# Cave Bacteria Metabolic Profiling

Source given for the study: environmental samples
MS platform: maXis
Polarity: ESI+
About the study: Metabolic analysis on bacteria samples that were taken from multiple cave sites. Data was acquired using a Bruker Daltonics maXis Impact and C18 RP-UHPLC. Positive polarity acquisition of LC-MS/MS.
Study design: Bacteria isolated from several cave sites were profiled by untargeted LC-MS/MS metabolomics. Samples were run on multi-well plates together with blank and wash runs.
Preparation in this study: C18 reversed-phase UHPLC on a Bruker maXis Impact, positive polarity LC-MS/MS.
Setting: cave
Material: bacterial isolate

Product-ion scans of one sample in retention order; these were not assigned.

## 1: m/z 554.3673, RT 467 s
# strong, above 15% of base peak
389.251, 554.369
# weak, below 15%
82.073, 117.091, 208.139, 229.153, 278.134, 308.147, 309.153, 315.239, 321.061, 360.189, 429.272, 447.287

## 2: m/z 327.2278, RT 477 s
# strong, above 15% of base peak
81.070, 107.086, 112.100, 327.228
# weak, below 15%
91.060, 97.100, 143.986, 177.128, 197.128, 213.128, 227.101, 279.226, 310.176, 325.214

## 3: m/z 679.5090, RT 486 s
# strong, above 15% of base peak
351.250, 352.251
# weak, below 15%
305.243, 306.244, 349.270, 353.262, 373.225, 537.484, 538.489, 677.484

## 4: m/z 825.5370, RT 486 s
# strong, above 15% of base peak
351.248, 497.278, 498.278
# weak, below 15%
109.101, 234.091, 299.101, 305.252, 351.285, 352.253, 353.257, 373.234, 427.163, 442.221, 495.320

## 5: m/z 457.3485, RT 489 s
# strong, above 15% of base peak
457.349
# weak, below 15%
109.054, 125.096, 128.075, 144.076, 145.061, 146.975, 147.110, 188.068, 212.162, 247.137, 253.099, 316.901, 455.314

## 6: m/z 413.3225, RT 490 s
# strong, above 15% of base peak
413.322
# weak, below 15%
87.048, 115.053, 141.965, 151.110, 162.904, 174.043, 207.915, 223.155, 239.124, 285.149, 303.272, 406.268, 411.190

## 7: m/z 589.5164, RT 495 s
# strong, above 15% of base peak
79.065, 87.045, 100.086, 108.085, 115.074, 117.093, 135.120, 157.120, 175.134, 251.235, 265.251, 291.211, 476.994, 589.514

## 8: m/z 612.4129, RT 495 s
# strong, above 15% of base peak
612.410
# weak, below 15%
117.095, 157.121, 175.132, 177.117, 313.199, 327.231, 328.231, 335.127, 389.247, 447.290, 503.320, 505.329, 610.345

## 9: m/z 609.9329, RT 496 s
# strong, above 15% of base peak
117.090, 137.103, 140.072, 175.131, 255.155, 309.217, 313.197, 327.221, 331.202, 389.245, 390.265, 447.291, 505.329, 563.371

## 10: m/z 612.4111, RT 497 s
# strong, above 15% of base peak
327.227, 612.410
# weak, below 15%
117.091, 175.135, 325.232, 328.233, 331.206, 389.251, 390.261, 423.359, 505.339, 558.003, 563.376, 608.694

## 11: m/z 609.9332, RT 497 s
# strong, above 15% of base peak
117.091, 175.133, 183.146, 255.163, 293.143, 313.195, 327.228, 331.201, 389.248, 447.287, 505.333, 548.347, 563.379, 608.382

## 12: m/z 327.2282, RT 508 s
# strong, above 15% of base peak
117.958, 327.226
# weak, below 15%
147.074, 152.153, 179.144, 186.133, 213.179, 219.085, 226.215, 248.246, 264.017, 265.284, 285.278, 325.212
